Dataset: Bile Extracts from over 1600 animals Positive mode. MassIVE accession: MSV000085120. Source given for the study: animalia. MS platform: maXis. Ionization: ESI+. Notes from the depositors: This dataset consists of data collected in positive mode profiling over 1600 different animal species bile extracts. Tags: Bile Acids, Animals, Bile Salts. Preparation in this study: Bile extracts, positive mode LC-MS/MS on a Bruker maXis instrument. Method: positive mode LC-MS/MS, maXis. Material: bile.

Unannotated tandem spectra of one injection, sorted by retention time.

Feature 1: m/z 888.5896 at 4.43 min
126.025[7]
236.061[15]
379.300[9]
504.314[33]
505.319[12]
522.325[100]
523.327[34]
524.329[12]
540.336[14]
558.343[9]

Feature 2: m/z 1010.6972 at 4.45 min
126.024[4]
504.316[27]
505.317[10]
522.323[100]
523.327[34]
524.324[10]
540.334[25]
541.335[7]
558.346[30]
559.346[9]

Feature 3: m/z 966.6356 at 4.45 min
236.059[4]
504.311[29]
505.317[11]
522.324[100]
523.327[36]
524.326[10]
540.334[19]
541.336[7]
558.344[20]
559.348[7]

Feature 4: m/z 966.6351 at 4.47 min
236.060[6]
504.312[33]
505.319[11]
522.323[100]
523.328[33]
524.327[10]
540.333[18]
541.341[5]
558.345[14]
559.348[5]

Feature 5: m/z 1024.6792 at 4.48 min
379.300[4]
504.314[22]
505.318[8]
522.324[100]
523.328[29]
524.331[6]
540.334[23]
541.334[6]
558.345[22]
559.349[6]

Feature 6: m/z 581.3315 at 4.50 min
148.005[100]
150.002[6]
173.982[7]
526.300[34]
527.301[16]
544.307[89]
545.310[30]
546.311[9]
562.323[12]
563.328[6]

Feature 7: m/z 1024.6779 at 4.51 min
502.294[6]
504.315[28]
505.317[8]
522.321[100]
523.326[35]
524.334[6]
540.332[24]
541.342[11]
558.345[27]
559.347[10]

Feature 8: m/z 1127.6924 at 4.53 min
504.313[22]
516.313[9]
520.308[15]
522.323[100]
523.328[22]
534.327[10]
540.333[33]
558.346[58]
559.351[10]
580.326[8]

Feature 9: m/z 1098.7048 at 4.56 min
504.316[9]
505.319[4]
522.322[33]
523.329[14]
524.329[4]
540.336[8]
541.365[100]
542.370[34]
543.369[9]
558.345[8]

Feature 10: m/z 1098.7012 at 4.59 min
504.313[34]
505.313[14]
522.322[100]
523.327[44]
524.322[17]
540.337[28]
541.363[73]
542.369[23]
558.347[27]
559.344[12]

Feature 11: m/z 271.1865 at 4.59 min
109.107[23]
121.101[14]
126.025[100]
135.115[16]
145.104[16]
149.136[19]
159.121[22]
161.129[13]
175.145[14]
185.132[15]

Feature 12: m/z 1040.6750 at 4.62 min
502.293[4]
504.311[34]
505.314[10]
522.322[100]
523.328[35]
524.321[8]
540.333[26]
541.334[9]
558.344[34]
559.350[9]

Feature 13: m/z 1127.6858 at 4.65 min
504.312[34]
516.314[14]
520.310[12]
522.324[100]
523.327[24]
534.322[16]
540.333[36]
558.344[50]
559.348[13]
580.331[11]

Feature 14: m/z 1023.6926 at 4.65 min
412.319[5]
504.314[38]
505.317[13]
522.322[100]
523.324[35]
524.327[9]
540.334[19]
541.339[8]
558.343[25]
559.349[9]

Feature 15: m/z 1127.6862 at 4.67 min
504.313[37]
516.316[16]
520.307[14]
522.324[100]
523.327[26]
534.322[15]
540.334[41]
558.345[52]
559.347[10]
580.329[11]

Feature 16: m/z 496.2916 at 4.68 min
135.119[5]
144.103[9]
159.119[4]
237.220[6]
339.253[11]
398.245[7]
398.326[100]
399.266[4]
399.323[20]
416.333[12]

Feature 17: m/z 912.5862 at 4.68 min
379.294[9]
502.299[8]
504.311[74]
505.320[21]
522.325[100]
523.322[31]
524.323[13]
540.329[8]
541.347[5]
558.334[9]

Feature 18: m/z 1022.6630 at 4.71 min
502.298[7]
504.313[35]
505.316[13]
522.323[100]
523.327[32]
524.325[9]
540.335[22]
541.337[6]
558.343[21]
559.349[7]

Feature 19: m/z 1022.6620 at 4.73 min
502.299[12]
504.312[28]
505.318[10]
520.310[10]
522.324[100]
523.326[32]
524.326[9]
540.335[24]
541.336[8]
558.344[19]

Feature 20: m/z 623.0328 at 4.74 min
393.970[22]
413.975[15]
415.971[14]
455.986[19]
475.994[23]
477.990[38]
540.006[100]
541.007[11]
558.018[28]
623.030[86]

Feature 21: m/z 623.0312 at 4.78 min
393.970[22]
413.976[14]
415.973[14]
455.987[19]
475.995[22]
477.989[39]
540.005[100]
541.011[13]
558.016[35]
623.032[100]

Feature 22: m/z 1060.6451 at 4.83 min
502.297[15]
504.313[19]
520.308[18]
522.323[100]
523.327[30]
524.327[10]
540.333[21]
541.339[6]
558.344[51]
559.348[17]

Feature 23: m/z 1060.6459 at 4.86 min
502.298[73]
503.300[28]
504.311[26]
520.307[90]
521.311[31]
522.322[100]
523.326[32]
538.319[40]
540.332[23]
558.344[38]

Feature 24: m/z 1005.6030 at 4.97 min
351.303[26]
369.314[100]
370.317[27]
387.325[49]
449.271[21]
467.281[100]
468.283[32]
506.329[44]
518.330[20]
522.323[24]

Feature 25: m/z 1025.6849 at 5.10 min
504.311[11]
506.327[100]
507.331[33]
508.332[10]
522.321[28]
523.325[10]
524.337[27]
525.343[9]
540.332[8]
542.342[5]

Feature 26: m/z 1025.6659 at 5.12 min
504.313[18]
505.308[6]
506.328[100]
507.330[32]
508.332[9]
522.324[50]
523.323[13]
524.338[22]
540.336[14]
542.341[6]

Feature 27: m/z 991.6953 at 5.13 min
414.337[7]
504.313[17]
505.317[7]
506.327[100]
507.330[35]
508.333[9]
522.324[39]
523.327[12]
524.337[17]
540.333[10]

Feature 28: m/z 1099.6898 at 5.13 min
504.313[31]
506.327[81]
507.331[27]
522.323[100]
523.327[37]
524.333[28]
540.332[35]
558.347[18]
562.314[18]
564.333[16]

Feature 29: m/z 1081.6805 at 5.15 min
504.312[71]
505.315[24]
506.328[100]
507.332[31]
522.324[54]
523.329[19]
524.333[18]
540.334[29]
562.317[9]
564.332[11]

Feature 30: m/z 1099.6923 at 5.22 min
504.313[94]
505.317[30]
506.328[93]
522.323[100]
523.324[37]
524.337[82]
540.334[60]
542.344[27]
558.345[28]
562.316[44]

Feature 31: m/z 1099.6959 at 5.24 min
504.312[74]
505.316[23]
506.327[85]
507.330[24]
522.322[100]
523.329[33]
524.338[71]
525.343[23]
540.334[58]
562.315[38]

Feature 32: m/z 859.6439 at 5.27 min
282.277[5]
300.288[11]
301.293[2]
318.299[100]
319.302[20]
320.302[2]

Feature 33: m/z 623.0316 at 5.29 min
393.969[21]
413.977[15]
415.973[14]
455.987[19]
475.993[24]
477.989[40]
540.006[100]
541.010[13]
558.016[33]
623.033[98]

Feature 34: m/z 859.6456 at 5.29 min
282.280[4]
300.289[11]
318.299[100]
319.303[18]
524.337[2]

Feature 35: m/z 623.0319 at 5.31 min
331.953[13]
393.968[23]
413.977[15]
415.971[13]
455.986[23]
475.994[22]
477.990[40]
540.006[100]
558.016[32]
623.032[97]

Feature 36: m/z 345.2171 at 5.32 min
146.060[27]
173.135[14]
184.071[26]
185.067[13]
215.023[17]
216.064[19]
233.036[20]
284.205[37]
285.192[100]
286.187[13]

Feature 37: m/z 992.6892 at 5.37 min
126.024[6]
504.314[15]
505.316[5]
506.329[100]
507.332[30]
508.328[8]
524.339[58]
525.341[19]
526.333[6]
542.348[12]

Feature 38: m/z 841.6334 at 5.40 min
252.269[4]
264.267[2]
282.278[100]
283.282[19]
284.285[2]
300.289[20]
301.293[4]

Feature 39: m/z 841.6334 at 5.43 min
252.272[3]
264.271[2]
282.278[100]
283.282[21]
284.287[2]
300.289[22]
301.295[5]
506.325[3]

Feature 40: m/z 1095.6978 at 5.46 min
504.311[40]
506.328[100]
507.335[30]
518.328[61]
519.332[22]
520.342[23]
522.325[45]
524.336[48]
540.338[27]
542.344[23]

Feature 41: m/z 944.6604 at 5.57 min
104.108[16]
184.074[36]
476.309[6]
494.322[100]
495.327[27]
496.327[6]
504.320[3]
506.327[2]

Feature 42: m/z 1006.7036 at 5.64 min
184.075[3]
395.330[4]
520.344[100]
521.346[32]
522.336[13]
523.331[3]
538.354[8]
539.358[3]
556.366[12]
557.369[4]

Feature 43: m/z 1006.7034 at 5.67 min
184.073[4]
395.326[4]
518.329[3]
520.344[100]
521.347[34]
522.336[11]
523.338[3]
538.354[8]
556.364[11]
557.369[4]

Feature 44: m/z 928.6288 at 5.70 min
337.273[100]
338.275[22]
361.269[7]
460.279[21]
461.279[7]
478.292[82]
479.294[19]
480.345[7]
502.286[10]
520.346[7]

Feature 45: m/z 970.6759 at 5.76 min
104.109[17]
184.074[44]
185.079[6]
353.320[11]
451.286[5]
520.338[100]
521.344[33]
544.341[19]
545.343[12]
546.344[6]

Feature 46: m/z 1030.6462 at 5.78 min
104.108[16]
184.074[67]
496.335[20]
520.338[8]
526.333[7]
542.322[22]
543.318[8]
544.339[100]
545.341[30]
546.339[6]

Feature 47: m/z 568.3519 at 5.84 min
104.109[14]
126.023[7]
184.074[100]
185.079[6]
255.211[15]
276.129[15]
507.251[18]
508.254[7]
532.339[22]
533.345[9]

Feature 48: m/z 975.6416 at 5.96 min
104.109[9]
184.074[27]
339.288[5]
478.327[5]
480.307[4]
496.337[100]
497.340[28]
498.346[5]

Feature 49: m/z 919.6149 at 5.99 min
104.109[30]
339.287[100]
340.289[25]
438.301[44]
440.310[26]
462.293[26]
480.307[58]
482.357[96]
483.361[25]
522.353[20]

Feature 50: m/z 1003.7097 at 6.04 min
104.109[22]
184.074[28]
482.359[64]
483.362[18]
484.367[3]
504.346[6]
522.354[100]
523.357[28]
524.361[6]
1003.710[5]

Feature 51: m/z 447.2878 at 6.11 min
95.085[5]
99.059[19]
127.051[7]
145.061[47]
239.231[13]
280.264[10]
308.257[100]
309.261[18]
365.282[8]
383.287[12]

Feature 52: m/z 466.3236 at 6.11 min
98.985[20]
135.115[22]
161.133[18]
201.167[18]
215.180[20]
243.213[23]
292.299[100]
293.299[33]
310.309[30]
327.285[22]

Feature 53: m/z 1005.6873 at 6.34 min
184.074[100]
310.311[5]
341.303[81]
342.307[18]
464.311[17]
482.322[46]
483.327[11]
522.357[12]
524.368[54]
525.374[16]

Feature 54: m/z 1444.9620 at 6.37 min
341.301[11]
464.313[11]
465.318[4]
482.322[100]
483.325[22]
484.318[4]
524.371[14]
525.374[8]
546.355[7]
963.659[3]

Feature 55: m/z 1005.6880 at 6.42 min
104.109[11]
184.074[26]
341.303[10]
464.311[2]
482.323[8]
506.358[6]
524.370[100]
525.373[27]
526.373[4]
546.351[5]

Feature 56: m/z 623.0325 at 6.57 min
393.972[28]
413.976[15]
415.975[16]
455.985[19]
475.995[23]
477.991[35]
540.005[100]
541.001[11]
558.017[37]
623.033[90]

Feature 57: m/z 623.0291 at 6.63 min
331.953[14]
393.969[23]
413.971[14]
415.972[18]
455.988[23]
475.993[22]
477.986[41]
540.001[100]
558.015[35]
623.031[87]

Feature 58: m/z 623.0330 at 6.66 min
393.971[20]
413.977[15]
415.974[16]
455.989[16]
475.994[23]
477.991[35]
540.007[95]
541.009[15]
558.015[34]
623.035[100]

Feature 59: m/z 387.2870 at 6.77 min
126.064[15]
133.106[17]
139.073[29]
145.109[20]
149.092[15]
196.097[15]
303.019[15]
362.350[19]
369.275[30]
387.284[100]

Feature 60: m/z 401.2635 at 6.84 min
109.098[7]
119.081[6]
123.120[6]
126.024[6]
144.091[9]
159.106[6]
161.132[10]
184.073[9]
399.305[11]
401.260[100]
